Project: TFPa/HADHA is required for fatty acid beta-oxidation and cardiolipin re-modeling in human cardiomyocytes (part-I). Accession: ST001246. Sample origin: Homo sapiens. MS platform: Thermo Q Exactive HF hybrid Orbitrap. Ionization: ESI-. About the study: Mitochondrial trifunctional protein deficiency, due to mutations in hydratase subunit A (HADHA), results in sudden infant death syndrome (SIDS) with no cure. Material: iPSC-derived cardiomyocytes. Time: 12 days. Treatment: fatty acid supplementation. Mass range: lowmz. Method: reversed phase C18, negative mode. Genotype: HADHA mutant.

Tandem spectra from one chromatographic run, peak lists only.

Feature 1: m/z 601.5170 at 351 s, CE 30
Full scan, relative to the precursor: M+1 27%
over 50%: 212.6211
15 to 50%: 212.5962
4 to 15%: 152.3849,181.6489,243.3835,304.2573

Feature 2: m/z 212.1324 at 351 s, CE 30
over 50%: 148.1122
15 to 50%: 92.0493,136.0425,141.0005,146.0965,156.0116

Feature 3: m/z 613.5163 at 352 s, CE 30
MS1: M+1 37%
over 50%: 481.2998,553.5281
15 to 50%: 111.9700,304.2508,383.2998,498.0662

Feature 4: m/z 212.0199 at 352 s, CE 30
over 50%: 148.1122
15 to 50%: 92.0493,136.0427,141.0004,146.0964,156.0113
4 to 15%: 134.0269

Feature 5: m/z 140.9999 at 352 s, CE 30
over 50%: 77.7924,87.3703,110.7164,114.0096

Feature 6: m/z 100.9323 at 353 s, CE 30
over 50%: 99.9246,100.9323

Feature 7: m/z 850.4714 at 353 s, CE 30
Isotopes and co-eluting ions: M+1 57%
over 50%: 850.4704
15 to 50%: 78.9578,141.9589,179.8914,196.8941,267.2701,303.2326,403.2605,530.2368,790.4264,832.4581
4 to 15%: 99.9245,114.9477,115.9193,178.8839,180.8989,181.9065,204.9250,205.9297,219.9238,222.9337,283.2644,305.2505,483.1277,487.1942,488.2017
up to 4%: 102.0320,247.7590,259.2458,381.7087,421.2727,540.6265,807.4353

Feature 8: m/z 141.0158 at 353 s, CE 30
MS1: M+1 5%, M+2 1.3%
over 50%: 141.0186
15 to 50%: 92.0143,103.1199

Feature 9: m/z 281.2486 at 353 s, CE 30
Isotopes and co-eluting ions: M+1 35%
over 50%: 281.2487
up to 4%: 75.1071

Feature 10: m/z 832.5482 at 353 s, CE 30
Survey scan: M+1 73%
over 50%: 303.2331,750.5467
15 to 50%: 464.3147
up to 4%: 78.9579,259.2439,304.2559,446.3062

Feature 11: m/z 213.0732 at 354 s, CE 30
over 50%: 149.1157
15 to 50%: 93.0527,142.0041,147.1000
4 to 15%: 92.0494,136.0428,137.0458,141.0001,148.1121,156.0116,157.0152

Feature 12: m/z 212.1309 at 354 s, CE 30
over 50%: 148.1122
15 to 50%: 92.0493,136.0427,141.0004,146.0965,156.0116
4 to 15%: 134.0269

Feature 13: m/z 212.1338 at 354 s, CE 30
over 50%: 148.1121
15 to 50%: 92.0493,136.0427,141.0004,146.0964,156.0112
4 to 15%: 134.0269

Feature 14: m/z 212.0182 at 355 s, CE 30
over 50%: 148.1121
15 to 50%: 92.0492,136.0426,141.0004,146.0965,156.0114

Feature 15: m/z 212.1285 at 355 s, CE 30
over 50%: 148.1121
15 to 50%: 92.0493,136.0427,141.0005,146.0965,156.0116
4 to 15%: 134.0270

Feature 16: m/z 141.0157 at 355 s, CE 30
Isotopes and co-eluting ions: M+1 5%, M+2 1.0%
over 50%: 141.0192
15 to 50%: 84.9857

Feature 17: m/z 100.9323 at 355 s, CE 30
over 50%: 99.9246,100.9324

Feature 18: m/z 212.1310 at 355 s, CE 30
over 50%: 148.1121
15 to 50%: 92.0492,136.0425,141.0003,146.0965,156.0113

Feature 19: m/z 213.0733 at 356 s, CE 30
over 50%: 147.1000,149.1157
15 to 50%: 92.0493,93.0527,141.0008,142.0037
4 to 15%: 136.0428,137.0459,148.1120,156.0118,157.0147

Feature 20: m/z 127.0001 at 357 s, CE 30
over 50%: 71.3243,108.1582,108.2188,109.0651,116.1138

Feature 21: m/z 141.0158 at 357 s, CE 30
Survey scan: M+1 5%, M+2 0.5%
over 50%: 88.1638,141.0193

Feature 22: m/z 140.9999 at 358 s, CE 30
over 50%: 80.9005,114.1382,119.9384

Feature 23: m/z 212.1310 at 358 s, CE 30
over 50%: 148.1122
15 to 50%: 92.0494,136.0428,141.0004,146.0965,156.0113

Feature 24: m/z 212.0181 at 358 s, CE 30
over 50%: 148.1121
15 to 50%: 92.0493,136.0426,141.0005,146.0965,156.0115

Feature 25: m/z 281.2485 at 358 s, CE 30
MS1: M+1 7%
over 50%: 281.2485
up to 4%: 217.5045

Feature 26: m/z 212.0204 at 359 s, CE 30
over 50%: 148.1122
15 to 50%: 92.0493,136.0428,141.0005,146.0965,156.0115

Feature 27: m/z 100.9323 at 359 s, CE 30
over 50%: 100.9323
up to 4%: 79.0459

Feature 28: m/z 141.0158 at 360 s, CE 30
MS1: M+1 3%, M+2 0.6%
over 50%: 97.0639,141.0192

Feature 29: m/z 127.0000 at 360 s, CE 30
over 50%: 74.0875,77.0030,77.8960,85.0171,90.8902,94.0578,99.9963,100.1244,108.0682,120.9080

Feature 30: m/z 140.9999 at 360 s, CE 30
over 50%: 80.5974,83.8328,87.2203,87.4844,125.1986

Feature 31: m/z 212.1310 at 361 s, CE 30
over 50%: 148.1122
15 to 50%: 92.0493,136.0426,141.0004,146.0965,156.0115
4 to 15%: 212.1340

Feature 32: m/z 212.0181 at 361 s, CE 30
over 50%: 148.1122
15 to 50%: 92.0493,136.0426,141.0005,146.0965,156.0114

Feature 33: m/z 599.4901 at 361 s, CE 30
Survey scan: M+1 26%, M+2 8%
over 50%: 71.0670,74.9964,85.0734,218.8698,247.3087,254.2929,257.1334,263.2928,308.9738,459.9329,481.6736

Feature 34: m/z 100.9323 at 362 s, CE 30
over 50%: 99.9246,100.9323

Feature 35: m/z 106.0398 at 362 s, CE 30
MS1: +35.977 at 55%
over 50%: 106.0398
4 to 15%: 72.0681,87.6508

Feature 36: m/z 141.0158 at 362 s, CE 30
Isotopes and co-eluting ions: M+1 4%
over 50%: 74.3604,117.0030,141.0192

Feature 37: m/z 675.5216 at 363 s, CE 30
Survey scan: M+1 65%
over 50%: 104.0359,115.9668,282.1239,283.2636

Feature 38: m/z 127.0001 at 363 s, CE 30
over 50%: 100.3547

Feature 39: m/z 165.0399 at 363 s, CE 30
over 50%: 149.0086
15 to 50%: 165.0399
up to 4%: 74.9894,93.0001,121.0278

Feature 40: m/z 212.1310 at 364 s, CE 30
over 50%: 148.1121
15 to 50%: 92.0493,136.0428,141.0003,146.0965,156.0114
